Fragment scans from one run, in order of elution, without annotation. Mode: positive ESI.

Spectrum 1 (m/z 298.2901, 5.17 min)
<peaks>
109.1027:62%
119.0720:51%
121.0979:51%
205.0539:48%
250.2521:52%
261.1864:48%
271.1242:53%
280.2655:100%
281.2670:51%
296.0868:55%
</peaks>

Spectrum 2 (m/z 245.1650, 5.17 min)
<peaks>
125.0921:76%
131.0009:60%
144.9907:52%
148.0428:94%
161.0459:100%
169.0194:73%
188.9566:68%
221.0539:55%
</peaks>

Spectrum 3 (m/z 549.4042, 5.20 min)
<peaks>
132.1012:57%
155.0995:77%
223.0915:59%
232.1224:55%
281.7588:62%
345.1560:67%
366.0230:71%
511.2691:61%
547.2521:71%
547.3610:100%
</peaks>

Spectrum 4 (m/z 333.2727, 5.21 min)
<peaks>
108.9094:37%
110.0942:100%
111.0423:37%
166.0852:37%
169.0995:43%
242.9703:41%
243.1068:50%
255.2095:57%
298.2204:38%
331.0857:41%
</peaks>

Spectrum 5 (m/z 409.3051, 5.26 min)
<peaks>
146.0900:56%
147.0827:55%
185.1133:64%
207.0045:64%
211.0644:58%
246.1445:80%
293.2405:55%
360.2161:70%
365.2343:57%
407.2283:100%
</peaks>

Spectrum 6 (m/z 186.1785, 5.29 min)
<peaks>
98.9604:71%
114.0933:100%
139.9877:50%
142.1210:68%
143.1178:95%
145.9290:55%
167.1383:55%
</peaks>

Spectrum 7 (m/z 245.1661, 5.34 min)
<peaks>
117.0714:70%
135.1050:46%
185.0780:54%
211.1251:35%
215.1344:46%
224.1116:74%
233.1082:54%
233.1325:100%
234.7824:45%
243.0475:22%
</peaks>

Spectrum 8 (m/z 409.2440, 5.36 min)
<peaks>
105.0704:46%
145.0528:37%
169.0269:36%
170.0609:45%
200.1502:38%
209.1231:41%
330.0288:45%
371.2416:42%
407.2403:100%
407.3570:46%
</peaks>

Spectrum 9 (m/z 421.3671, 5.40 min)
<peaks>
163.8000:23%
176.1588:22%
177.0872:20%
306.9678:21%
318.2809:100%
318.3166:26%
319.2831:36%
377.2704:22%
419.2346:46%
419.2822:28%
</peaks>

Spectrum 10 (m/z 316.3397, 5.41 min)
<peaks>
237.1730:75%
241.0844:92%
257.1299:78%
259.0770:75%
275.1329:85%
277.1469:78%
277.1800:82%
282.2643:80%
314.2173:87%
314.3193:100%
</peaks>

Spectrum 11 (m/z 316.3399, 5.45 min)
<peaks>
147.1150:67%
149.0377:59%
182.9990:65%
194.1257:58%
228.0162:60%
231.8638:58%
244.2339:64%
268.2148:64%
274.0707:74%
314.3206:100%
</peaks>

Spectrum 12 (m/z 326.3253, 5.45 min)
<peaks>
130.0388:48%
237.0349:53%
255.2344:43%
264.1206:45%
266.2115:70%
268.2613:100%
287.1683:44%
308.2939:44%
309.2801:47%
311.1168:44%
</peaks>

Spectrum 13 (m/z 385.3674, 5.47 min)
<peaks>
107.0851:22%
193.1206:24%
237.1515:27%
249.1415:23%
258.0594:25%
282.2731:100%
325.0044:22%
365.2292:41%
368.2297:33%
383.1416:22%
</peaks>

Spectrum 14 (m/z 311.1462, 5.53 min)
<peaks>
129.0896:30%
133.0926:35%
142.9392:100%
149.0343:38%
149.0577:70%
251.0751:34%
255.9941:30%
272.8892:34%
273.0569:35%
291.0787:36%
</peaks>

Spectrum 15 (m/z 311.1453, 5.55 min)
<peaks>
122.0632:43%
142.9365:100%
149.0515:85%
164.0803:39%
205.9607:58%
213.1599:40%
225.0481:43%
229.0213:41%
232.1430:52%
251.0645:40%
</peaks>

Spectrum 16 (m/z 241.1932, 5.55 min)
<peaks>
112.0363:69%
147.1141:67%
183.0934:92%
184.0020:90%
203.1769:88%
207.1706:100%
215.1490:77%
220.1490:92%
222.1170:81%
239.1663:71%
</peaks>

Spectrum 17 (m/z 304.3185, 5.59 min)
<peaks>
103.0281:91%
136.1134:87%
207.0875:83%
210.8909:65%
223.0166:91%
245.1556:94%
266.7342:100%
284.2896:67%
285.2865:72%
302.0558:94%
</peaks>

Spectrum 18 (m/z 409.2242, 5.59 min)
<peaks>
161.0658:64%
201.9278:65%
211.0643:68%
238.0872:70%
260.1512:76%
290.0152:92%
347.2471:65%
348.1229:82%
361.6754:61%
407.2411:100%
</peaks>

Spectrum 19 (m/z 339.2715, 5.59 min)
<peaks>
125.0095:22%
162.1385:19%
163.0901:19%
207.0961:19%
275.1824:23%
299.1669:45%
305.1053:21%
306.2848:27%
320.2965:19%
337.1027:100%
</peaks>

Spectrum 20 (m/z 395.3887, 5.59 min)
<peaks>
131.0052:68%
134.0960:66%
156.0815:63%
249.9369:73%
281.8214:58%
341.2021:80%
345.2437:67%
348.2825:62%
357.1743:66%
393.2616:100%
</peaks>

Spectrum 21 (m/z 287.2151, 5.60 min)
<peaks>
94.9202:66%
116.1087:64%
156.8655:100%
215.0527:60%
244.1129:95%
268.2966:66%
270.2102:59%
270.2756:67%
285.1890:84%
285.2739:81%
</peaks>

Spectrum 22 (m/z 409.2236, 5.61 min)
<peaks>
130.9981:63%
211.1626:72%
241.1061:76%
279.1517:72%
323.3061:78%
334.7126:90%
353.9919:88%
356.8321:65%
398.2184:93%
406.7224:100%
</peaks>

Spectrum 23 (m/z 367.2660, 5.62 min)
<peaks>
149.1268:54%
154.1308:69%
229.0875:66%
285.1621:64%
322.2335:60%
324.0007:55%
325.1910:61%
365.1362:100%
365.1848:78%
365.2420:65%
</peaks>

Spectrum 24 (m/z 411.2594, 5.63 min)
<peaks>
92.0492:100%
137.0618:87%
193.0705:87%
195.1417:79%
225.1522:79%
256.2080:92%
308.2588:81%
317.2154:98%
320.9516:90%
364.9788:85%
</peaks>

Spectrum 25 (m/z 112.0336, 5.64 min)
<peaks>
95.0170:100%
95.0674:76%
</peaks>

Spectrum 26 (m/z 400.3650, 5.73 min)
<peaks>
97.0630:26%
99.0473:27%
120.1011:27%
259.2532:28%
273.1624:27%
281.2463:100%
282.2458:40%
288.1373:28%
343.1244:29%
355.1723:23%
</peaks>

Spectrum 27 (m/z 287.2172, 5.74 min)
<peaks>
144.1170:88%
153.0209:67%
167.1124:78%
191.0245:67%
214.1926:69%
215.0523:71%
223.1206:91%
229.0152:59%
243.1251:100%
268.2346:71%
</peaks>

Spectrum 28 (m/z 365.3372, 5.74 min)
<peaks>
177.0951:45%
207.2192:41%
234.0571:43%
235.1545:52%
252.0935:40%
295.2135:40%
301.3003:43%
320.1540:51%
351.1855:52%
363.1570:100%
</peaks>

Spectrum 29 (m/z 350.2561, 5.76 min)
<peaks>
122.0259:19%
137.0971:20%
140.0357:100%
141.0493:20%
211.2032:18%
218.1747:22%
232.1704:19%
247.2980:17%
311.1559:18%
325.1051:17%
</peaks>

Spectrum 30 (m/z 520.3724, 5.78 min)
<peaks>
123.0723:42%
166.0926:59%
184.0705:55%
221.1126:52%
275.0669:44%
464.3250:45%
468.9033:46%
517.3060:100%
518.2072:47%
518.6014:49%
</peaks>

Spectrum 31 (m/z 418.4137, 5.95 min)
<peaks>
133.0907:100%
150.0711:97%
172.0988:74%
281.1267:85%
284.9569:74%
312.3191:80%
324.1294:85%
326.1425:84%
356.1517:74%
416.2248:80%
</peaks>

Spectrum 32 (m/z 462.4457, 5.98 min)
<peaks>
146.1164:80%
260.1480:76%
271.1367:71%
327.2002:66%
333.2069:71%
351.1929:71%
399.2649:70%
400.2600:100%
442.1384:79%
460.2358:96%
</peaks>

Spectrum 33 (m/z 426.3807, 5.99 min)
<peaks>
95.0501:59%
115.0326:52%
118.9699:57%
209.1169:54%
227.1878:62%
259.0802:46%
307.2538:100%
321.3164:52%
337.2296:54%
375.2862:47%
</peaks>

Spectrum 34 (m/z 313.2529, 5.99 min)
<peaks>
106.0846:80%
113.1323:91%
149.8178:93%
200.0488:82%
262.0131:89%
268.2607:82%
279.2315:89%
293.1655:85%
293.2108:100%
296.8503:96%
</peaks>

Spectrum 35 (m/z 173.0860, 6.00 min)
<peaks>
97.0669:95%
126.1357:92%
132.0048:100%
144.0717:85%
168.8147:12%
171.1447:63%
</peaks>

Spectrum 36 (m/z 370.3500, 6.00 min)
<peaks>
119.0869:38%
197.1153:43%
268.2574:51%
281.2485:73%
282.2830:37%
327.1930:61%
328.1946:68%
330.2384:40%
330.3252:46%
345.2090:100%
</peaks>

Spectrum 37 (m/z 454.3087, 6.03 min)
<peaks>
140.0700:82%
228.9579:82%
243.0691:74%
279.8369:100%
293.1006:81%
316.7234:92%
331.2299:76%
407.6819:89%
411.2092:81%
441.7367:77%
</peaks>

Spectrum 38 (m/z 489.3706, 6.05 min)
<peaks>
102.0666:43%
124.0775:77%
133.0830:100%
165.0756:52%
307.8569:42%
331.1858:59%
357.1508:48%
395.8382:42%
455.2305:43%
487.3113:52%
</peaks>

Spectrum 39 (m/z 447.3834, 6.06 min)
<peaks>
109.1063:11%
113.0579:13%
124.0794:13%
146.0895:12%
177.1025:11%
188.0703:10%
281.2495:10%
306.7229:11%
357.1416:14%
445.3127:100%
</peaks>

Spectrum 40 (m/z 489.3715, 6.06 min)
<peaks>
124.0792:81%
149.0778:86%
149.0972:67%
183.0632:69%
274.3042:87%
281.9241:100%
317.1725:67%
404.2125:76%
443.2007:69%
469.3124:71%
</peaks>

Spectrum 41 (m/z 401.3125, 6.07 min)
<peaks>
125.1293:54%
134.1210:60%
228.0037:60%
271.0606:55%
284.2647:70%
296.2926:75%
343.1308:55%
374.9381:59%
399.1947:56%
399.2981:100%
</peaks>

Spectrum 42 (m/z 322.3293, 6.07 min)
<peaks>
98.9798:61%
132.0295:56%
197.0058:70%
207.0353:56%
221.0113:81%
278.1442:67%
312.2194:78%
320.1911:64%
320.2231:100%
320.2706:63%
</peaks>

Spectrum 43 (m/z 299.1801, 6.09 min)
<peaks>
161.1943:41%
163.1102:34%
208.9902:40%
219.2017:37%
222.9894:40%
229.0630:33%
266.8865:43%
283.2627:39%
296.3219:34%
297.2329:100%
</peaks>

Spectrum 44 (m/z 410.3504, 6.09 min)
<peaks>
114.0973:32%
135.0076:37%
161.1387:40%
267.1173:33%
309.3044:34%
334.6792:35%
350.3500:32%
369.8233:32%
371.1567:100%
408.3215:32%
</peaks>

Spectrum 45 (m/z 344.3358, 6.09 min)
<peaks>
103.0522:36%
105.0312:37%
105.0681:37%
106.0024:34%
106.0823:34%
163.0703:100%
165.1626:34%
283.2636:64%
327.2011:71%
342.3427:33%
</peaks>

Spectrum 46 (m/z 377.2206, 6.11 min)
<peaks>
130.9869:6%
297.2396:100%
298.2462:24%
299.2373:10%
333.1451:6%
335.1628:7%
341.2615:7%
362.1675:6%
375.2447:10%
375.2833:6%
</peaks>

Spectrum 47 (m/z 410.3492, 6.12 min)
<peaks>
109.0650:51%
130.0752:55%
175.1460:54%
196.2054:66%
199.1518:53%
241.8761:63%
243.1592:52%
261.1440:48%
301.2070:60%
408.3308:100%
</peaks>

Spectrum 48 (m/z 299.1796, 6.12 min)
<peaks>
127.8401:59%
160.9067:59%
214.2508:76%
240.8589:57%
241.0473:76%
245.9071:84%
257.2448:74%
258.1360:100%
297.2358:83%
297.2790:67%
</peaks>

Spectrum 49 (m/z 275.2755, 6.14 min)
<peaks>
109.1004:33%
124.1166:56%
129.9504:33%
193.1980:24%
213.2141:31%
255.2525:28%
273.0472:35%
273.1887:31%
273.2249:35%
273.2535:100%
</peaks>

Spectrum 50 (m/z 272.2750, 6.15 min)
<peaks>
124.1411:20%
133.0978:18%
141.8943:17%
165.1354:18%
212.2063:20%
218.0311:19%
254.2418:18%
255.2313:100%
256.2354:23%
270.3142:34%
</peaks>

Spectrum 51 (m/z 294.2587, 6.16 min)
<peaks>
95.0579:12%
121.0956:12%
137.0924:14%
160.1327:100%
171.1031:12%
180.1433:13%
195.1005:13%
248.2284:12%
277.2234:15%
292.1953:14%
</peaks>

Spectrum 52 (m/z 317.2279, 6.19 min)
<peaks>
122.1513:10%
161.0306:16%
162.1386:16%
196.1722:16%
198.1058:17%
225.1438:14%
229.0997:13%
271.1894:14%
315.2228:100%
315.2538:17%
</peaks>

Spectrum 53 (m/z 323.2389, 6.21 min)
<peaks>
170.9962:98%
177.0394:79%
179.1055:67%
181.1220:70%
195.0947:81%
267.2477:100%
277.2262:72%
293.1891:93%
303.6814:47%
321.2388:84%
</peaks>

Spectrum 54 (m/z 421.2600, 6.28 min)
<peaks>
146.9801:24%
169.0995:24%
175.0541:25%
253.1314:24%
327.0963:22%
341.2662:100%
342.2708:49%
363.1534:27%
369.2085:22%
417.2901:24%
</peaks>

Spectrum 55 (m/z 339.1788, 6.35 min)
<peaks>
107.0790:58%
142.9331:65%
199.1464:54%
243.0136:67%
282.0187:53%
296.1720:48%
298.2992:37%
300.1375:51%
337.1071:100%
337.1859:46%
</peaks>

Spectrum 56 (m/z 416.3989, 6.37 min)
<peaks>
107.0872:10%
183.2119:12%
227.1987:20%
297.2750:100%
298.2816:29%
299.2828:11%
338.2902:10%
351.1534:22%
369.1575:14%
414.3640:17%
</peaks>

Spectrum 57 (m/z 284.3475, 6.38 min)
<peaks>
111.1156:100%
135.0440:91%
137.1273:81%
151.1434:79%
198.9469:86%
221.1067:79%
249.2232:79%
261.2405:84%
268.2933:83%
282.1756:81%
</peaks>

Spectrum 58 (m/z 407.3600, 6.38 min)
<peaks>
106.0722:95%
143.0725:78%
191.1015:93%
201.0182:88%
213.2180:79%
232.1277:86%
253.2197:97%
288.0866:79%
313.1951:100%
340.1632:79%
</peaks>

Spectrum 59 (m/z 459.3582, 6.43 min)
<peaks>
125.0850:57%
141.0892:62%
142.0577:54%
216.8071:71%
217.1442:57%
289.1378:60%
298.3537:57%
301.1342:100%
323.2020:54%
439.3263:54%
</peaks>

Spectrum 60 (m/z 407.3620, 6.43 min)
<peaks>
102.0627:69%
239.1468:100%
240.1492:58%
257.2542:61%
257.2829:60%
262.9802:64%
323.2234:68%
349.2894:64%
382.1991:63%
393.3278:72%
</peaks>

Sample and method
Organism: Homo sapiens
Mass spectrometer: maXis
Study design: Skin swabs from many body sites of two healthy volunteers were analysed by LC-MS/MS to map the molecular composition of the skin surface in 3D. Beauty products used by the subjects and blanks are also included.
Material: skin swab
Clinical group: healthy
Method: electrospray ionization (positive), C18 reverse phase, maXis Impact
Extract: ethanol-water (1:1)
Data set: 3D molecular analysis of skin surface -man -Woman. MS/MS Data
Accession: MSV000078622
